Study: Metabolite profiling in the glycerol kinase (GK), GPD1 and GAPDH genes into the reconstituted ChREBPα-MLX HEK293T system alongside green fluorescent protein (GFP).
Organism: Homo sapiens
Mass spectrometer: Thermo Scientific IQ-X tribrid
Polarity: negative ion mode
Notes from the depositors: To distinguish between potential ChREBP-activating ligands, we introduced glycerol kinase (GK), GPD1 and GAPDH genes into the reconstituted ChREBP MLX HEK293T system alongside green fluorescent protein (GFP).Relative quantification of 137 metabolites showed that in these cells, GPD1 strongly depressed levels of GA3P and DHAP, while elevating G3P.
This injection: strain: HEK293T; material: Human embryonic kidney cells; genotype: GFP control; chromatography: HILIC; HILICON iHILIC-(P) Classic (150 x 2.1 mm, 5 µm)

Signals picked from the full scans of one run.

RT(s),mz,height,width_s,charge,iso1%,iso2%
395,101.024,3.1e5,12,1,3,-
396,195.051,1.1e7,6,1,7,1
396,181.071,5.9e6,9,1,6,1
396,160.842,4.9e5,9,-,-,-
398,114.056,3.8e6,15,-,-,-
398,385.116,1.5e6,7,1,13,3
398,176.056,8.2e5,6,1,6,-
398,160.061,5.2e5,7,1,5,-
398,384.119,3.7e5,7,-,-,-
398,130.087,3.1e5,32,-,-,-
398,158.046,2.6e5,6,1,6,-
398,130.051,2.3e5,7,1,5,-
399,308.098,2.2e6,8,1,12,2
399,165.019,1.8e6,6,1,8,-
399,280.104,1.1e6,7,1,11,-
399,121.029,6.1e5,6,1,7,-
399,87.009,2.4e5,18,1,2,-
401,347.103,3.2e5,8,1,11,4
402,94.980,7.4e5,6,-,-,-
402,102.056,3.4e5,8,1,4,-
404,89.024,5.0e6,6,-,-,-
404,160.842,8.4e5,6,-,-,-
404,162.839,8.3e5,6,-,-,-
404,197.808,4.0e5,6,-,-,-
404,195.811,3.2e5,6,-,-,-
404,164.836,2.7e5,6,-,-,-
405,114.056,2.1e6,9,-,-,-
405,373.209,7.2e5,8,1,17,2
407,94.980,9.1e5,15,-,-,-
408,282.065,3.8e5,9,1,9,4
408,293.081,2.7e5,8,1,10,4
410,195.051,2.2e6,6,1,6,1
410,215.033,9.3e5,8,1,6,32
411,383.100,3.5e5,6,1,13,-
415,79.957,9.2e5,6,-,-,-
416,124.007,2.5e7,7,1,0,5
416,249.022,2.2e6,7,1,3,9
416,499.051,1.0e6,7,1,12,17
416,125.011,5.4e5,9,-,-,-
416,624.065,4.1e5,7,1,18,23
416,749.080,3.9e5,7,1,20,33
416,874.094,2.2e5,6,1,27,36
418,118.051,9.0e6,4,-,-,-
418,94.981,6.6e5,6,-,-,-
419,74.025,1.2e6,7,1,2,-
421,118.051,1.2e7,7,1,0,1
422,195.051,3.2e6,8,1,6,2
422,74.025,1.0e6,6,1,2,-
422,119.054,5.5e5,9,1,13,-
422,298.114,5.2e5,9,1,11,2
422,383.100,4.4e5,8,1,14,2
423,231.098,5.1e5,8,1,9,1
423,173.045,3.0e5,8,1,7,-
430,118.051,1.7e6,6,-,-,-
430,367.105,4.0e5,12,1,13,2
431,270.065,7.1e5,6,1,8,4
431,150.023,2.4e5,8,1,4,3
433,307.114,1.3e6,8,1,12,7
433,187.072,3.6e5,8,1,7,-
433,113.024,2.9e5,15,1,4,-
433,179.056,2.5e5,18,1,5,-
434,168.043,5.9e5,10,1,4,-
434,191.056,4.2e5,12,1,8,-
434,253.050,3.9e5,8,1,8,5
437,286.060,8.4e6,9,1,9,4
437,166.018,1.2e6,9,1,4,5
437,130.051,1.1e6,9,1,5,-
437,236.077,8.7e5,9,1,10,-
439,124.007,6.5e6,6,1,2,4
439,215.033,3.4e6,6,1,6,34
439,114.056,2.0e6,37,-,-,-
439,96.970,1.6e6,6,-,-,-
439,94.981,1.5e6,25,-,-,-
439,217.048,1.3e6,6,-,-,-
439,195.051,1.2e6,6,1,6,-
439,116.035,9.9e5,12,1,4,-
439,98.967,5.7e5,6,-,-,-
439,74.025,5.0e5,7,-,-,-
439,219.045,4.5e5,6,-,-,-
439,135.030,3.9e5,6,-,-,-
439,76.970,3.8e5,13,-,-,-
439,116.072,2.9e5,28,1,8,-
439,181.072,2.6e5,6,-,-,-
439,90.028,2.6e5,32,-,-,-
439,147.030,2.4e5,15,1,6,-
439,245.043,2.3e5,6,-,-,-
440,88.040,3.2e7,6,1,0,1
440,154.062,4.6e6,7,1,6,1
440,89.044,1.2e6,10,1,2,-
440,101.024,3.9e5,12,1,3,-
442,161.045,5.0e6,7,1,6,1
442,218.067,4.1e6,10,1,9,1
442,664.117,1.2e6,9,1,24,5
442,99.045,7.2e5,7,1,5,-
442,131.035,3.7e5,10,1,5,-
445,152.002,7.4e5,7,1,3,5
446,88.040,1.9e7,7,1,0,-
446,130.062,6.3e6,9,1,4,-
446,387.165,3.0e6,6,1,13,2
446,108.012,2.2e6,7,1,2,4
